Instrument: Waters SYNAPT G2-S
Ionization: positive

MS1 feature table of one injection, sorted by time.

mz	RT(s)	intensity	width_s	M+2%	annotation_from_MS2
193.121	258	7.3e3	20	-
135.117	258	7.0e3	20	-
265.142	258	6.1e3	29	-
107.086	258	5.8e3	17	-
203.110	258	4.7e3	20	-
247.132	258	3.9e3	17	-
293.147	263	4.7e5	12	-
271.165	263	1.8e5	12	-
429.172	263	1.5e5	12	-	C18H30NaO10+
130.066	263	8.3e4	12	-
130.050	263	3.3e4	12	-
254.138	263	2.4e4	12	-
129.066	263	1.9e4	12	-
147.077	263	1.7e4	12	-
315.129	263	1.5e4	25	-
125.096	263	1.4e4	12	-
267.120	263	9.3e3	20	-
295.152	263	9.0e3	12	-
253.141	263	8.0e3	41	-
354.226	263	8.0e3	25	-
469.202	263	6.9e3	15	-
371.168	263	6.6e3	15	-
149.133	263	5.5e3	17	-
253.154	263	5.2e3	24	-
435.125	263	4.9e3	15	-
449.141	263	4.5e3	24	-
221.078	263	4.2e3	25	-
455.184	263	3.8e3	20	-
286.201	266	1.7e4	12	-
330.227	266	1.3e4	17	-
409.182	266	6.8e3	20	-
233.153	266	3.8e3	25	-
735.033	266	2.9e3	17	-
269.136	270	6.8e4	12	-
328.211	270	1.5e4	15	-
147.117	270	7.5e3	15	-
223.072	270	6.5e3	20	-
175.112	270	4.4e3	20	-
211.133	270	4.3e3	20	-
165.128	270	4.3e3	24	-
275.125	270	2.8e3	33	-
369.151	275	7.0e4	12	-
533.234	275	5.1e3	17	-
457.203	278	3.0e3	28	-
330.227	283	9.0e4	17	-
411.161	283	1.7e4	17	-
285.184	283	1.2e4	12	-
235.132	283	4.9e3	21	-
113.964	283	4.1e3	190	-
291.120	283	3.1e3	37	-
137.988	286	4.5e3	189	-
121.065	291	5.3e3	15	-
165.091	291	3.6e3	28	-
385.146	295	3.1e3	20	-
268.910	295	2.9e3	86	-
286.201	298	3.3e6	12	-
249.110	298	1.7e4	15	-
308.183	298	1.6e4	24	-
449.177	298	9.0e3	15	-
125.097	298	4.4e3	32	-
267.120	303	7.3e4	17	-
209.117	303	6.7e3	17	-
283.085	303	6.2e3	25	-
289.103	303	3.6e3	17	-
514.775	306	5.8e3	12	-
190.933	306	3.8e3	140	-
330.227	311	1.0e4	12	-
429.172	311	5.6e3	20	-
346.095	315	8.5e4	12	-
191.070	315	7.2e3	13	-
349.095	315	5.3e3	20	-
195.912	315	4.1e3	94	-
407.131	315	4.1e3	20	-
463.156	320	1.5e5	12	-	C21H28NaO10+
240.064	320	1.1e4	20	-
265.142	320	7.8e3	20	-
297.167	320	6.9e3	37	-
151.076	323	3.4e4	12	-
328.211	323	1.3e4	20	-
479.123	323	1.3e4	20	-
247.132	323	1.2e4	12	-
223.094	323	3.9e3	20	-
288.216	323	3.2e3	12	-
286.201	335	1.1e5	13	-
407.166	335	3.7e3	20	-
589.309	340	5.8e3	26	-
826.406	340	4.0e3	17	-
801.398	343	3.9e3	26	-
130.050	343	3.8e3	21	-
486.231	343	3.4e3	29	-
748.374	348	7.4e3	21	-
298.200	352	5.2e3	16	-
330.227	356	4.5e5	12	-	C17H32NO5+
288.216	356	5.5e4	12	-
313.217	356	4.8e4	26	-
633.335	356	1.5e4	17	-
450.174	356	1.0e4	21	-
372.237	356	7.8e3	16	-
463.156	361	6.8e3	25	-
435.161	361	6.1e3	14	-
435.198	361	5.9e3	30	-
201.127	361	4.8e3	38	-
165.091	361	4.0e3	38	-
773.400	361	3.4e3	25	-
481.166	361	2.9e3	21	-
310.201	364	1.4e6	26	-	C17H28NO4+
251.127	364	3.7e4	30	-
455.187	364	1.3e4	17	-
699.374	364	9.6e3	21	-
273.109	364	6.9e3	17	-
157.050	364	6.3e3	12	-
739.368	364	5.8e3	17	-
786.393	364	5.7e3	17	-
249.111	364	4.8e3	38	-
427.156	364	3.9e3	38	-
300.216	369	1.8e6	14	-	C16H30NO4+
565.259	369	2.0e5	17	-	C27H42NaO11+
464.190	369	1.7e5	26	-	C23H30NO9+
507.257	369	2.8e4	21	-
332.230	369	2.7e4	21	-
489.247	369	1.9e4	26	-
115.055	369	5.9e3	30	-
159.117	369	5.2e3	59	-
263.126	369	4.4e3	21	-
161.096	369	4.1e3	38	-
119.086	369	3.5e3	83	-
281.226	369	3.3e3	59	-
203.070	369	3.1e3	42	-
475.246	373	5.9e4	25	-
318.210	373	8.0e3	16	-
291.120	373	6.7e3	38	-
409.146	373	3.8e3	46	-
399.199	373	3.5e3	25	-
187.148	373	3.5e3	38	-
117.070	373	3.2e3	47	-
347.221	378	1.7e5	16	-
329.211	378	1.1e5	16	-	C21H29O3+
411.162	378	4.6e4	16	-
281.136	378	3.7e4	30	-
365.232	378	2.8e4	12	-
358.258	378	1.6e4	21	-
235.131	378	1.4e4	16	-
299.200	378	1.0e4	21	-
269.190	378	1.0e4	25	-
333.242	378	9.7e3	47	-
121.102	378	8.6e3	25	-
360.273	378	7.9e3	25	-
297.167	378	7.1e3	38	-
317.211	378	7.1e3	16	-
145.102	378	6.5e3	38	-
149.096	378	5.6e3	30	-
491.265	378	5.1e3	12	-
177.127	378	4.4e3	16	-
149.133	378	4.3e3	16	-
251.179	378	4.0e3	35	-
173.096	378	3.2e3	30	-
229.122	378	2.8e3	21	-
253.195	382	4.2e4	17	-
271.205	382	3.9e4	38	-
505.239	382	3.7e4	17	-
289.218	382	2.0e4	21	-
237.110	382	1.8e4	17	-
281.172	382	1.3e4	17	-
253.142	382	9.9e3	25	-
133.102	382	7.2e3	38	-
285.183	382	6.4e3	26	-
151.112	382	5.9e3	21	-
171.117	382	4.9e3	38	-
535.249	382	4.0e3	25	-
213.164	382	3.9e3	12	-
123.117	382	3.4e3	26	-
128.062	382	3.1e3	47	-
197.132	382	3.1e3	38	-
157.101	382	2.9e3	43	-
312.216	385	1.8e5	25	-
193.052	385	4.5e4	26	-
204.087	385	1.3e4	16	-
349.198	385	6.6e3	12	-
354.100	385	5.9e3	21	-
279.157	385	5.1e3	47	-
275.127	385	5.0e3	25	-
413.177	390	8.9e4	17	-
287.200	390	8.4e4	17	-
549.265	390	4.7e4	25	-
344.242	390	3.8e4	17	-
400.268	390	1.5e4	21	-
509.272	390	1.2e4	26	-
237.146	390	1.1e4	17	-
293.136	390	1.1e4	17	-
551.279	390	8.9e3	52	-
373.273	390	8.1e3	21	-
353.156	390	6.6e3	25	-
453.207	390	6.5e3	29	-
297.221	390	5.7e3	38	-
365.120	390	4.4e3	26	-
279.210	390	3.7e3	43	-
229.158	390	3.4e3	30	-
305.173	390	3.3e3	21	-
324.215	390	3.3e3	21	-
481.203	390	2.8e3	50	-
